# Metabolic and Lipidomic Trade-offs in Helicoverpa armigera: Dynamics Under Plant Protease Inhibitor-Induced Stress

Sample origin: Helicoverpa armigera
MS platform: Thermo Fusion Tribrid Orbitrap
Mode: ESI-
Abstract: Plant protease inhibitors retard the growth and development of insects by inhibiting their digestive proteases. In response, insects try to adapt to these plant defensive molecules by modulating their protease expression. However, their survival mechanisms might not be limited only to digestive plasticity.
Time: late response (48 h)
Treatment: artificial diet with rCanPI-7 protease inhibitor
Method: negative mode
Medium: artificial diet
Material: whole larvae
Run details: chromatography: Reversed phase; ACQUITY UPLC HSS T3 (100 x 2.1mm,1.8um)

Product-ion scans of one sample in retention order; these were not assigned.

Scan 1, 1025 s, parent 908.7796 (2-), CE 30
No.|质荷比|相对强度
1|81.2844|19
2|95.9210|23
3|99.9856|20
4|112.9849|25
5|116.2490|22
6|141.1253|19
7|142.8546|19
8|148.8157|38
9|148.8239|38
10|148.8322|96
11|148.8408|51
12|148.8489|51
13|148.8569|30
14|148.8649|29
15|148.8722|22
16|148.8805|25
17|148.8878|21
18|173.4832|39
19|173.4913|44
20|188.4132|22
21|208.6647|20
22|228.9027|37
23|238.9315|28
24|296.8902|100
25|306.9200|46
26|364.8787|49
27|384.4088|20
28|941.7305|22
29|982.9948|20
30|1523.1211|24
31|1534.9181|21
32|1696.2715|23

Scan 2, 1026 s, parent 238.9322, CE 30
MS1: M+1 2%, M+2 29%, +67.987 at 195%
No.|质荷比|相对强度
1|102.9567|100
2|112.9850|4
3|126.9049|4
4|164.8953|12

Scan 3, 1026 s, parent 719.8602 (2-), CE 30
No.|质荷比|相对强度
1|91.3684|12
2|94.8352|12
3|112.9854|72
4|117.6067|11
5|126.9049|23
6|158.3638|11
7|162.9136|14
8|165.1869|14
9|173.4909|100
10|180.9730|32
11|238.9316|32
12|248.9602|43
13|283.3595|14
14|306.9190|45
15|313.3304|13
16|316.9474|28
17|349.0646|14
18|368.7493|13
19|433.3060|12
20|530.8625|13
21|625.8160|17
22|639.3149|12
23|641.3748|12
24|642.9061|14
25|704.8694|13
26|729.2930|14
27|771.4863|14
28|868.8527|13
29|903.0917|14
30|946.0986|13
31|1410.9248|15

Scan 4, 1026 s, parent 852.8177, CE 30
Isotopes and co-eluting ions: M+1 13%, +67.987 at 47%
No.|质荷比|相对强度
1|104.9536|38
2|112.9854|52
3|168.1259|16
4|180.9727|26
5|240.9288|100
6|248.9608|45
7|308.9167|62
8|333.1587|16
9|376.9041|34
10|420.8105|19
11|539.3739|18
12|569.2955|21
13|645.0455|21

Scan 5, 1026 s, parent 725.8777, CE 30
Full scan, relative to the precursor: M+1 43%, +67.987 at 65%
No.|质荷比|相对强度
1|112.9854|100
2|129.9428|13
3|180.9730|41
4|181.9761|17
5|245.8121|10
6|248.9609|77
7|249.9643|34
8|269.9534|14
9|316.9487|18
10|345.0224|12
11|609.3590|15

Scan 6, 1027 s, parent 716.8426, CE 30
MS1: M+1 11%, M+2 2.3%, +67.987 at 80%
No.|质荷比|相对强度
1|78.9422|7
2|79.0656|5
3|86.9395|5
4|88.9198|6
5|102.9567|10
6|104.9537|65
7|112.9855|39
8|125.8775|5
9|138.1564|5
10|170.9440|7
11|172.9410|32
12|180.9729|13
13|223.9978|6
14|234.8535|6
15|238.9316|10
16|240.9287|100
17|246.9541|6
18|248.9609|27
19|308.9155|35
20|316.9481|7
21|383.8119|6
22|506.9107|6
23|534.1801|7
24|534.7699|6
25|579.2239|6
26|598.8482|6

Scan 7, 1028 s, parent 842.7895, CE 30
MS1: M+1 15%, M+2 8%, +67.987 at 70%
No.|质荷比|相对强度
1|112.9853|42
2|167.0950|24
3|180.8685|25
4|230.9001|100
5|238.9313|33
6|242.1410|26
7|259.8408|35
8|298.8873|95
9|306.9204|33
10|310.8474|27
11|340.9577|26
12|361.1615|29
13|407.4473|32
14|469.6697|25
15|476.5552|30
16|513.1951|25
17|597.9614|26
18|699.4275|29
19|762.0848|32
20|789.5771|25

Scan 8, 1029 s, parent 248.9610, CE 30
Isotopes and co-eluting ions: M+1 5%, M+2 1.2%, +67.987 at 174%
No.|质荷比|相对强度
1|112.9855|100

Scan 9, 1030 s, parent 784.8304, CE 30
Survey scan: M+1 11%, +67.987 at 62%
No.|质荷比|相对强度
1|79.8732|9
2|98.8671|9
3|104.9535|32
4|112.9855|41
5|147.8670|9
6|172.9415|12
7|180.9723|14
8|186.8016|10
9|214.7715|9
10|238.9315|13
11|240.9285|100
12|248.9613|20
13|308.9162|44
14|354.8591|9
15|369.2971|9
16|536.3483|9
17|778.0456|11

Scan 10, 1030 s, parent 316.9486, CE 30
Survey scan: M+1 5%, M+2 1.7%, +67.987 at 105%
No.|质荷比|相对强度
1|112.9853|100

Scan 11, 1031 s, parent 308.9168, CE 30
No.|质荷比|相对强度
1|102.9564|6
2|104.9538|100
3|112.9855|12

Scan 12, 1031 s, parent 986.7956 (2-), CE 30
No.|质荷比|相对强度
1|85.5350|33
2|101.4890|35
3|112.9855|50
4|116.4770|30
5|121.4022|34
6|124.9308|32
7|127.3942|28
8|131.5567|31
9|138.8682|35
10|153.1088|33
11|168.0390|39
12|173.4827|76
13|173.4919|71
14|238.9319|70
15|248.2631|29
16|248.9603|43
17|306.9191|100
18|310.5050|36
19|349.5205|37
20|374.9061|77
21|389.3480|34
22|535.5471|33
23|932.1337|39
24|1225.0293|34
25|1576.5442|42
26|1677.9526|42
27|1696.3844|37

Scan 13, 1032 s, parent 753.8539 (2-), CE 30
No.|质荷比|相对强度
1|78.7817|19
2|83.4458|18
3|83.6094|18
4|92.8558|19
5|102.9563|25
6|112.9854|92
7|127.2895|21
8|141.5412|18
9|148.6538|19
10|148.8091|22
11|148.8171|41
12|148.8250|47
13|148.8340|100
14|148.8423|54
15|148.8505|44
16|148.8585|24
17|148.8665|22
18|158.1823|19
19|159.9935|20
20|173.4846|37
21|173.4927|40
22|187.8542|19
23|238.9315|48
24|242.7884|23
25|248.9604|67
26|306.9195|31
27|316.9470|33
28|337.3767|17
29|393.0060|18
30|409.2528|21
31|451.8267|20
32|599.1414|20
33|677.4069|19
34|711.6339|22
35|841.4119|20
36|1201.5200|22

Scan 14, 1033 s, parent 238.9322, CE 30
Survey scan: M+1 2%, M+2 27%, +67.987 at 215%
No.|质荷比|相对强度
1|102.9568|100
2|154.0636|6
3|164.8956|14
4|195.1388|10

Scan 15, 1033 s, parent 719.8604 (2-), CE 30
No.|质荷比|相对强度
1|102.9562|29
2|110.4643|21
3|111.8476|18
4|112.9855|91
5|114.7125|18
6|126.9051|33
7|133.3003|18
8|173.4885|100
9|180.9731|43
10|236.0774|17
11|238.9318|66
12|248.9604|72
13|263.3539|16
14|270.8529|21
15|306.9195|39
16|316.9473|23
17|332.4126|17
18|336.9345|18
19|442.8941|39
20|476.9427|19
21|510.3134|19
22|645.0728|19
23|742.5760|20
24|781.5630|20
25|792.5024|21
26|800.6462|20
27|980.0619|22

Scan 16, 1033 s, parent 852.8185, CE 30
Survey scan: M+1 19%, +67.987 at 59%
No.|质荷比|相对强度
1|102.9565|26
2|104.9537|34
3|112.9856|35
4|125.0006|20
5|172.9411|22
6|238.9313|34
7|240.9285|100
8|248.9606|42
9|262.0619|18
10|308.9165|74
11|376.9056|24
12|407.9720|29
13|408.0015|23
14|482.2548|20
15|654.2228|20
16|737.4767|21

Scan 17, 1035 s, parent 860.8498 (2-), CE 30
No.|质荷比|相对强度
1|76.8872|5
2|83.5150|5
3|87.1906|5
4|93.2441|5
5|96.2300|5
6|107.1600|5
7|112.9206|5
8|112.9855|25
9|116.6770|5
10|132.7910|5
11|173.4872|34
12|174.5330|6
13|180.9729|25
14|199.1831|5
15|217.1465|6
16|248.9605|100
17|280.4290|5
18|316.9477|87
19|323.6339|5
20|384.9352|39
21|399.4852|7
22|407.3109|7
23|452.9230|8
24|606.1295|5
25|624.6725|5
26|1044.5001|6
27|1161.6637|6
28|1221.4703|5
29|1656.7928|7
30|1696.3430|6

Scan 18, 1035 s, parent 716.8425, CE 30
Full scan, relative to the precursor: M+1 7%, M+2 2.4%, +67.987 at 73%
No.|质荷比|相对强度
1|104.9538|61
2|112.9855|44
3|172.9413|34
4|180.9731|19
5|219.1660|5
6|238.9317|17
7|240.9290|100
8|248.9609|26
9|308.9165|49
10|316.9495|8
11|381.4023|7
12|387.3485|7
13|439.5048|6
14|458.6931|6
15|500.1733|6
16|519.5501|6
17|700.0069|6
18|710.8384|6

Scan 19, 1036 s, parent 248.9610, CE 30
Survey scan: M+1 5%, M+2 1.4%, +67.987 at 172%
No.|质荷比|相对强度
1|112.9855|100

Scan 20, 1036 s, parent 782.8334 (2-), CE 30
No.|质荷比|相对强度
1|83.6563|5
2|102.9566|26
3|112.9855|19
4|170.9441|14
5|173.4884|25
6|180.9731|8
7|238.9317|94
8|248.9606|37
9|306.9191|100
10|316.9479|20
11|374.9063|35
12|442.8935|8

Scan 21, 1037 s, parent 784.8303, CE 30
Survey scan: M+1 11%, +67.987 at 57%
No.|质荷比|相对强度
1|102.9564|12
2|104.9538|53
3|112.9853|49
4|172.9411|23
5|180.9725|24
6|208.1610|12
7|238.9311|19
8|240.9284|100
9|248.9605|46
10|300.0850|12
11|306.9182|14
12|308.9161|84
13|314.8386|12
14|316.9478|14
15|352.2791|12
16|376.9042|16
17|408.4354|11
18|408.4768|14
19|463.1501|12
20|591.5230|13

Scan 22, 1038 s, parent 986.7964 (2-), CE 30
No.|质荷比|相对强度
1|83.5738|23
2|95.5205|22
3|105.4498|21
4|111.9913|24
5|112.4143|22
6|112.9853|48
7|141.2326|22
8|152.3621|23
9|162.1321|25
10|173.4903|77
11|177.5419|26
12|238.9322|55
13|248.9593|23
14|306.9191|100
15|348.4773|23
16|374.9055|44
17|409.3165|34
18|439.2237|24
19|442.8932|42
20|513.8504|27
21|1031.8264|26
22|1225.8220|30
23|1291.7668|30
24|1362.4265|29
25|1396.0503|28
26|1482.9552|27

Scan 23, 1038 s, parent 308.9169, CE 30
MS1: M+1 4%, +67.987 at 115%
No.|质荷比|相对强度
1|102.9566|4
2|104.9538|100
3|112.9856|12

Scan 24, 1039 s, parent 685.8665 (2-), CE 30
No.|质荷比|相对强度
1|83.1837|14
2|90.5326|14
3|102.9566|37
4|107.7917|15
5|110.6315|14
6|111.6274|18
7|112.9856|100
8|115.2407|16
9|123.2729|17
10|148.7855|18
11|148.8084|17
12|148.8163|26
13|148.8246|34
14|148.8331|85
15|148.8416|42
16|148.8496|29
17|148.8577|22
18|173.4827|25
19|173.4904|45
20|180.9727|35
21|207.9196|15
22|234.3252|15
23|238.9319|48
24|248.9606|94
25|260.1894|17
26|297.0880|15
27|306.9195|65
28|309.0296|18
29|316.9481|55
30|362.4088|16
31|374.9067|28
32|384.9355|20
33|639.6135|21

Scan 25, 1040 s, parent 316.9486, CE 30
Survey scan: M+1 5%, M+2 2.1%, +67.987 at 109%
No.|质荷比|相对强度
1|112.9853|100

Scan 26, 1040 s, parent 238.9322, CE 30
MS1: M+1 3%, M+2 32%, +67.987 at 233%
No.|质荷比|相对强度
1|102.9567|100
2|112.9854|5
3|164.8952|12
4|195.1390|8

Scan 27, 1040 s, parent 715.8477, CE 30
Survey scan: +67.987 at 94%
No.|质荷比|相对强度
1|76.0874|15
2|97.1306|14
3|102.9564|57
4|112.9855|85
5|170.9440|22
6|180.9726|27
7|198.7660|14
8|238.9316|100
9|239.9348|33
10|247.8606|14
11|269.9776|15
12|276.9313|14
13|298.8861|22
14|306.9192|35
15|328.3133|15
16|669.5813|17
17|685.2409|16

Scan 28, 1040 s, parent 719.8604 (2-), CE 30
No.|质荷比|相对强度
1|98.6311|12
2|102.9567|17
3|112.9855|89
4|126.9047|15
5|173.4884|100
6|206.9393|12
7|210.8584|12
8|232.6008|12
9|238.9321|34
10|248.9608|58
11|306.9182|30
12|316.9479|36
13|372.8041|14
14|374.9075|27
15|406.6103|12
16|598.6201|15
17|674.9425|13
18|770.9428|12
19|780.6613|14

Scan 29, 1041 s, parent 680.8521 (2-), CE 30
No.|质荷比|相对强度
1|96.5668|18
2|98.2929|18
3|101.6914|17
4|102.9567|42
5|109.1848|22
6|109.2706|18
7|112.9854|100
8|115.4207|18
9|170.1075|22
10|173.4857|54
11|180.9730|33
12|197.9778|22
13|226.6464|18
14|228.9026|27
15|238.9321|54
16|248.9610|35
17|296.8911|36
18|306.9200|65
19|316.2472|18
20|384.5838|21
21|500.8537|31
22|890.4094|23
23|968.6835|21
24|989.0311|21

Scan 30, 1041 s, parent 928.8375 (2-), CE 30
No.|质荷比|相对强度
1|78.6611|9
2|79.2709|9
3|84.6225|10
4|85.4964|8
5|86.6690|10
6|87.1609|9
7|87.9000|10
8|104.6282|9
9|112.9852|23
10|118.1458|8
11|126.7523|9
12|130.5485|10
13|157.2993|9
14|173.4892|99
15|180.9732|14
16|190.6182|9
17|194.9524|9
18|197.9020|8
19|220.0779|9
20|223.7265|9
21|232.0944|9
22|248.9606|87
23|263.8891|9
24|316.4790|10
25|316.9480|100
26|384.9347|43
27|405.8891|11
28|428.6892|9
29|452.9234|23
30|1146.3649|11

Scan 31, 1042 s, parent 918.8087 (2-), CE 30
No.|质荷比|相对强度
1|76.9690|10
2|84.6252|9
3|86.1189|11
4|87.0610|10
5|102.5237|11
6|102.9566|20
7|103.1965|10
8|112.9855|19
9|151.0630|10
10|172.6925|11
11|173.4899|55
12|180.9733|12
13|206.7643|11
14|232.6647|11
15|234.7857|11
16|238.9318|48
17|248.9606|35
18|258.4435|10
19|306.0352|11
20|306.9193|100
21|316.9484|22
22|374.9063|53
23|442.8948|17
24|463.2389|11
25|464.3841|13
26|486.5138|10
27|499.1779|10
28|521.7487|12
29|1467.1464|13
30|1533.7544|11

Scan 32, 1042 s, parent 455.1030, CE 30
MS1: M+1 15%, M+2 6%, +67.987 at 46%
No.|质荷比|相对强度
1|112.9855|100
2|114.9899|17
3|180.9740|5
4|319.7283|4
5|340.7122|4
6|341.1098|5
7|403.6902|5
8|405.9072|6

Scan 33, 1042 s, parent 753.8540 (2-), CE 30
No.|质荷比|相对强度
1|76.4901|13
2|101.7355|11
3|102.9565|12
4|112.9856|71
5|119.2528|12
6|173.4850|100
7|176.9726|12
8|180.9728|13
9|190.3358|11
10|192.1139|15
11|200.5551|14
12|205.2726|13
13|238.9316|15
14|247.7010|11
15|248.9603|42
16|293.6311|12
17|306.9197|29
18|316.9485|19
19|337.2968|11
20|345.2771|12
21|394.7932|13
22|405.9608|12
23|614.8333|12
24|763.4157|13
25|856.7185|13
26|880.3450|13

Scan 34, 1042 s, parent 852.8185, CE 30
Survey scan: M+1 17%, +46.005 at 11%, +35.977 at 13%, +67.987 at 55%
No.|质荷比|相对强度
1|104.9539|20
2|112.9855|35
3|126.0771|15
4|166.1636|17
5|204.8564|17
6|211.1922|17
7|238.9324|38
8|240.9292|100
9|248.9618|55
10|308.9175|63
11|316.9489|25
12|326.1621|17
13|340.0475|17
14|406.6695|17
15|651.4347|18

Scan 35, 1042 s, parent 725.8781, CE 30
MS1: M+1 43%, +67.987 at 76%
No.|质荷比|相对强度
1|95.8698|12
2|112.9855|80
3|113.9888|14
4|128.9388|12
5|150.1537|12
6|155.0522|11
7|165.0613|12
8|180.9727|42
9|181.9762|15
10|248.9604|100
11|249.9642|23
12|264.7562|11
13|293.9721|11
14|316.9474|20
15|317.9514|19
16|544.9713|13
17|631.2722|15

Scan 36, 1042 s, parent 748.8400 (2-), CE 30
No.|质荷比|相对强度
1|78.7212|21
2|79.7392|16
3|82.5712|19
4|100.7599|18
5|102.9565|30
6|112.9853|61
7|115.6893|18
8|134.2969|17
9|144.0251|19
10|148.7850|19
11|148.8088|32
12|148.8165|41
13|148.8247|47
14|148.8333|100
15|148.8415|44
16|148.8501|40
17|148.8579|25
18|173.4887|61
19|209.3857|18
20|218.0957|19
21|238.9322|45
22|248.9608|42
23|292.9525|21
24|296.8921|21
25|306.9209|25
26|321.1740|21
27|374.9077|36
28|442.8912|24
29|710.4108|21
30|831.0645|19
31|903.2042|22
32|955.0683|20
33|1046.8083|21

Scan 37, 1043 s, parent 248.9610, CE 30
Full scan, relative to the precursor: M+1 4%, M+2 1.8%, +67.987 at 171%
No.|质荷比|相对强度
1|112.9855|100

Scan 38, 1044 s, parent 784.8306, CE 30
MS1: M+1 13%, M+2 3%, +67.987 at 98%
No.|质荷比|相对强度
1|102.9567|11
2|104.9539|51
3|112.9855|58
4|175.9451|12
5|210.1914|13
6|238.9314|26
7|240.9285|100
8|248.9604|37
9|306.9192|11
10|308.9164|49
11|519.6117|12
12|618.2940|13
13|640.9112|12
14|704.7010|11
15|705.7678|11

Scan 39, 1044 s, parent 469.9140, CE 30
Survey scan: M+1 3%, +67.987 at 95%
No.|质荷比|相对强度
1|112.9855|5
2|129.9758|100

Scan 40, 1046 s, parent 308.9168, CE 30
No.|质荷比|相对强度
1|104.9538|100
2|112.9853|11
